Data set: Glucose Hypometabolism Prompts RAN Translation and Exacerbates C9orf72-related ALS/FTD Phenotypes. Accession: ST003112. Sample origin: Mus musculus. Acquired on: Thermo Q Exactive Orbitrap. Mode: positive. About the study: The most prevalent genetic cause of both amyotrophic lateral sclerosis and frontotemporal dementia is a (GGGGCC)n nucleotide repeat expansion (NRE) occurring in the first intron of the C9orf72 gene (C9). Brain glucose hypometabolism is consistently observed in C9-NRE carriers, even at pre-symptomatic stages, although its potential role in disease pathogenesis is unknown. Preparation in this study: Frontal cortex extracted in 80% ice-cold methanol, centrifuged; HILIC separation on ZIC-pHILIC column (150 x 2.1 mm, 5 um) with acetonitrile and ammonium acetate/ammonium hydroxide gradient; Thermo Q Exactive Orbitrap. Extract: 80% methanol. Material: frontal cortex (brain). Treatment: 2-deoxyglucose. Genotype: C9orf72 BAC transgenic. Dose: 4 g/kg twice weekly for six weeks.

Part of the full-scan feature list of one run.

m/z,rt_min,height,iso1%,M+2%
502.981,1.99,5.6e5,-,-
489.312,2.01,1.8e6,53,-
236.200,2.01,6.2e5,-,-
473.297,2.01,5.4e5,-,-
83.060,2.04,5.9e6,-,-
467.300,2.04,1.1e6,-,-
533.840,2.06,2.3e6,11,-
556.355,2.06,1.4e6,-,-
445.286,2.06,8.1e5,44,-
384.294,2.06,6.0e5,34,-
288.288,2.08,1.2e7,18,2
326.252,2.08,1.1e6,17,-
309.226,2.08,1.0e6,12,-
239.088,2.12,5.1e5,-,-
163.132,2.14,3.2e6,-,-
273.166,2.14,6.1e5,15,-
251.184,2.16,7.3e6,13,1
268.211,2.16,7.3e5,18,-
83.060,2.18,5.9e6,-,-
325.221,2.20,5.8e5,15,-
476.305,2.25,5.5e5,26,-
432.279,2.27,6.6e5,22,-
83.060,2.29,5.9e6,-,-
388.252,2.31,9.5e5,20,-
193.143,2.31,8.4e5,10,-
344.226,2.38,1.2e6,14,-
300.200,2.44,1.0e6,12,-
83.060,2.55,5.3e6,-,-
256.174,2.55,8.2e5,11,-
239.148,2.55,7.3e5,10,-
163.132,2.57,2.8e6,-,-
195.122,2.68,3.4e6,9,1
212.148,2.68,8.0e5,8,-
124.075,2.70,6.4e5,9,-
292.262,2.75,6.2e5,21,-
198.052,2.77,1.2e6,6,-
138.091,2.77,1.0e6,8,-
239.078,2.77,7.3e5,8,-
81.045,2.79,1.8e6,-,-
244.263,2.86,1.5e6,15,1
244.190,2.86,6.6e5,12,-
151.096,2.88,2.4e6,6,-
168.122,2.88,1.1e6,6,-
533.323,2.88,6.6e5,27,-
173.078,2.88,5.0e5,-,-
163.132,2.90,2.7e6,-,-
264.231,2.90,1.6e6,19,2
247.166,2.92,2.2e6,12,-
124.087,2.92,9.6e5,7,-
250.215,3.03,5.4e5,17,-
163.132,3.06,2.8e6,-,-
163.132,3.29,2.7e6,-,-
83.060,3.33,4.7e6,-,-
83.060,3.43,4.6e6,-,-
164.081,3.43,9.0e5,9,-
144.982,3.43,5.7e5,5,-
123.055,3.45,6.4e7,0,-
124.058,3.45,4.4e6,3,-
296.098,3.50,4.9e5,-,-
153.065,3.58,1.2e6,8,-
81.045,3.60,1.6e6,-,-
96.044,3.67,6.9e5,6,-
83.060,3.83,3.6e6,-,-
222.184,3.87,9.2e5,15,-
250.092,3.89,6.9e5,11,-
81.045,3.94,1.6e6,-,-
83.060,4.07,3.9e6,-,-
81.045,4.07,1.6e6,-,-
208.169,4.14,1.2e6,15,1
168.065,4.35,1.4e6,-,-
171.149,4.35,1.2e6,-,-
246.169,4.37,1.6e6,13,-
83.060,4.46,3.8e6,-,-
168.065,4.46,2.7e6,9,1
81.045,4.46,1.7e6,-,-
150.054,4.46,8.0e5,9,-
83.060,4.50,3.4e6,-,-
131.162,4.55,5.5e5,4,-
130.159,4.57,6.3e6,0,-
247.166,4.64,1.4e6,13,-
81.045,4.68,1.6e6,-,-
130.086,4.68,7.1e5,7,-
83.060,4.73,3.5e6,-,-
257.098,4.77,3.1e6,10,1
217.106,4.77,1.2e6,-,-
252.143,4.80,1.9e6,11,1
235.117,4.80,1.4e6,11,2
163.132,4.91,3.0e6,-,-
81.044,4.93,1.6e6,-,-
118.086,4.95,7.0e5,-,-
232.153,5.01,8.6e6,11,1
150.112,5.01,1.7e6,8,-
294.099,5.05,6.0e5,12,-
118.086,5.09,7.9e5,-,-
312.110,5.09,5.4e5,12,-
543.184,5.13,6.7e5,-,-
268.115,5.15,2.4e6,11,-
118.086,5.17,7.9e5,-,-
290.084,5.17,6.7e5,-,-
268.103,5.19,3.9e8,11,1
83.060,5.19,5.6e6,-,-
114.066,5.19,1.3e6,-,-
479.190,5.21,2.6e6,20,4
309.129,5.21,6.3e5,17,-
234.076,5.21,5.9e5,-,-
180.138,5.23,4.1e6,12,-
212.094,5.23,2.6e6,8,-
236.164,5.23,1.9e6,17,-
268.091,5.27,2.1e6,-,-
268.083,5.29,9.5e5,-,-
81.045,5.31,1.3e6,-,-
83.060,5.35,5.5e6,-,-
172.132,5.35,6.0e5,10,-
137.058,5.37,8.0e5,6,-
177.088,5.37,7.0e5,8,-
136.061,5.41,4.5e7,6,-
229.154,5.41,5.2e5,12,-
114.091,5.47,1.1e6,-,-
123.055,5.49,1.7e6,-,-
130.086,5.53,6.0e5,-,-
172.119,5.56,1.4e6,-,-
114.061,5.60,6.6e5,4,-
114.066,5.64,9.6e7,0,-
227.124,5.64,2.6e7,9,-
115.069,5.64,4.6e6,2,-
172.119,5.64,1.8e6,6,-
115.063,5.64,1.1e6,6,-
146.117,5.66,2.2e7,7,-
136.048,5.66,1.7e6,5,-
95.060,5.66,6.2e5,-,-
228.121,5.66,5.5e5,4,-
130.086,5.68,1.6e6,7,-
114.070,5.68,6.4e5,9,46
124.087,5.77,5.8e5,-,-
83.060,5.81,4.2e6,-,-
102.127,5.81,6.7e5,7,-
218.138,5.84,1.5e7,11,1
123.055,5.86,1.6e6,-,-
83.060,5.90,4.1e6,-,-
158.117,5.90,2.7e6,9,-
143.081,5.90,5.7e5,6,-
138.054,5.92,1.0e6,8,-
241.154,5.94,4.7e6,13,1
234.076,5.94,1.1e6,6,4
171.112,5.94,1.0e6,-,-
166.122,5.96,5.9e5,11,-
104.070,5.98,8.1e5,5,-
229.154,6.03,1.9e6,12,-
159.027,6.05,6.1e6,-,-
175.001,6.05,1.6e6,-,-
118.086,6.05,9.9e5,-,-
250.104,6.09,5.9e5,9,-
114.091,6.11,9.4e5,-,-
137.045,6.15,7.4e7,6,1
195.098,6.15,1.7e6,7,-
178.072,6.15,1.7e6,8,-
273.083,6.15,1.3e6,11,-
166.122,6.15,5.9e5,-,-
159.027,6.17,1.6e7,5,-
175.001,6.17,4.7e6,5,7
200.054,6.17,4.7e6,8,-
271.074,6.17,1.5e6,11,4
138.042,6.17,1.1e6,6,-
116.107,6.17,6.3e5,-,-
295.065,6.20,7.4e6,10,-
181.009,6.20,5.8e5,5,-
114.091,6.22,1.1e6,-,-
83.060,6.26,4.3e6,-,-
136.061,6.30,8.6e5,-,-
178.122,6.34,1.8e6,12,1
102.066,6.34,5.0e5,4,-
114.091,6.39,1.1e6,-,-
182.081,6.43,6.7e5,9,-
81.045,6.45,1.3e6,-,-
144.101,6.48,2.8e6,8,1
196.133,6.50,3.2e6,-,-
132.101,6.52,2.6e6,-,-
262.164,6.54,3.5e6,14,1
268.103,6.59,9.9e5,-,-
166.086,6.61,2.2e7,9,-
120.080,6.61,4.7e6,10,-
76.075,6.63,2.3e6,3,-
118.122,6.63,1.8e6,7,-
207.112,6.63,5.9e5,10,-
136.075,6.71,2.1e6,9,-
205.120,6.71,6.7e5,-,-
197.136,6.71,4.8e5,-,-
81.044,6.73,1.2e6,-,-
86.096,6.76,1.2e6,9,-
204.122,6.80,2.7e8,10,1
163.132,6.80,3.5e6,-,-
152.106,6.80,1.3e6,11,-
114.066,6.80,1.2e6,-,-
205.120,6.80,9.4e5,-,-
227.085,6.80,9.2e5,-,-
83.060,6.82,4.5e6,-,-
133.105,6.82,1.7e6,6,-
173.128,6.82,1.1e6,9,-
132.101,6.84,2.7e7,0,-
204.114,6.84,9.9e5,-,-
